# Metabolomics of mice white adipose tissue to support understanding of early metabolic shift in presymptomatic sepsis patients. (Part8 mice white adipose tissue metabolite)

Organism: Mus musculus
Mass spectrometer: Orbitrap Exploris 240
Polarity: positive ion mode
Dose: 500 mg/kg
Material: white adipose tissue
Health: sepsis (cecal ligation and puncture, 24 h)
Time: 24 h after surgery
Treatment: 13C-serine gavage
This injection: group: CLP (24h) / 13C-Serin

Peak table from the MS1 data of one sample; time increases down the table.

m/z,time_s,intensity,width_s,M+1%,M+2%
183.174,544,2.6e5,5,-,-
410.292,544,1.5e5,4,-,-
215.093,544,1.4e5,25,-,-
332.860,544,1.2e5,16,-,-
786.599,544,1.1e5,13,-,-
557.348,544,9.2e4,8,-,-
292.284,544,7.1e5,4,-,-
275.258,544,7.0e5,4,-,-
355.215,544,3.4e5,4,-,-
415.248,544,2.7e5,6,-,-
659.482,544,2.2e5,16,83,-
316.321,544,2.0e5,3,-,-
399.179,544,1.7e5,3,-,-
135.080,544,1.5e5,5,-,-
719.492,545,8.6e5,3,31,-
392.281,545,6.7e5,6,16,-
397.237,545,6.2e5,6,27,-
357.244,545,5.3e5,4,-,-
375.255,545,3.8e5,5,-,-
406.297,545,2.9e5,5,-,-
727.479,545,2.2e5,3,-,-
394.316,545,2.1e5,3,-,-
131.070,545,1.9e5,5,-,-
396.240,545,1.6e5,7,-,-
300.202,545,1.4e5,34,-,-
538.145,545,1.3e5,3,-,-
422.348,545,1.3e5,4,-,-
296.899,545,1.1e5,22,-,-
99.080,545,9.2e4,19,-,-
411.253,546,1.8e5,6,-,-
405.301,546,1.3e5,4,-,-
282.883,546,1.3e5,32,-,-
92.811,546,1.2e5,3,-,-
689.492,546,9.9e4,10,-,-
513.321,546,9.3e4,6,-,-
660.487,546,1.3e5,8,-,-
223.169,546,8.6e4,5,-,-
321.167,547,6.7e5,4,-,-
297.082,547,6.3e5,4,-,-
298.082,547,1.5e5,3,-,-
98.096,547,1.1e5,23,-,-
123.092,547,1.1e5,12,-,-
592.128,548,2.4e5,3,-,-
299.062,548,2.2e5,3,-,-
139.112,548,9.8e4,9,-,-
363.320,548,6.7e5,3,30,-
421.323,548,6.5e5,3,32,-
345.309,548,1.7e5,3,-,-
437.297,548,1.6e5,3,-,-
209.190,548,1.1e5,22,-,-
211.133,548,1.0e5,8,-,-
535.335,548,1.0e5,9,-,-
151.112,548,8.7e4,6,-,-
495.224,548,7.1e4,5,-,-
361.327,549,1.0e5,7,-,-
89.071,549,8.4e4,11,-,-
144.065,549,8.4e4,6,-,-
654.259,549,9.8e4,6,-,-
277.180,549,9.3e4,8,-,-
372.893,549,9.2e4,7,-,-
520.332,549,7.7e4,4,-,-
528.768,549,7.2e4,3,-,-
264.253,550,1.2e5,7,-,-
173.117,550,1.1e5,29,-,-
247.227,551,8.4e5,7,15,-
236.072,551,9.2e4,7,-,-
135.117,551,7.7e4,6,-,-
459.179,552,8.3e5,3,22,-
423.241,552,6.3e5,4,-,-
326.378,552,3.9e5,3,-,-
467.205,552,3.1e5,4,-,-
387.274,552,2.3e5,5,-,-
445.224,552,2.1e5,4,-,-
458.181,552,2.0e5,3,-,-
341.266,552,1.6e5,3,-,-
572.437,552,1.5e5,7,-,-
463.136,552,1.4e5,3,-,-
85.101,552,1.4e5,33,-,-
616.463,552,1.1e5,7,-,-
146.974,552,9.5e4,7,-,-
193.122,552,7.5e4,6,-,-
427.267,552,5.4e5,5,26,-
255.232,552,3.6e5,12,26,-
484.384,552,2.6e5,8,-,-
528.411,552,2.1e5,7,-,-
350.327,552,1.5e5,5,-,-
237.221,552,1.3e5,5,-,-
195.174,552,1.0e5,3,-,-
667.980,552,9.3e4,8,-,-
654.332,552,8.1e4,6,-,-
144.983,552,7.1e4,6,-,-
308.280,553,6.1e5,6,16,-
352.306,553,5.4e5,7,18,-
335.279,553,5.0e5,9,-,-
396.332,553,3.8e5,6,-,-
250.178,553,1.3e5,9,-,-
313.236,553,1.2e5,5,-,-
248.900,553,1.0e5,21,-,-
376.297,553,9.3e4,7,-,-
84.044,553,9.1e4,11,-,-
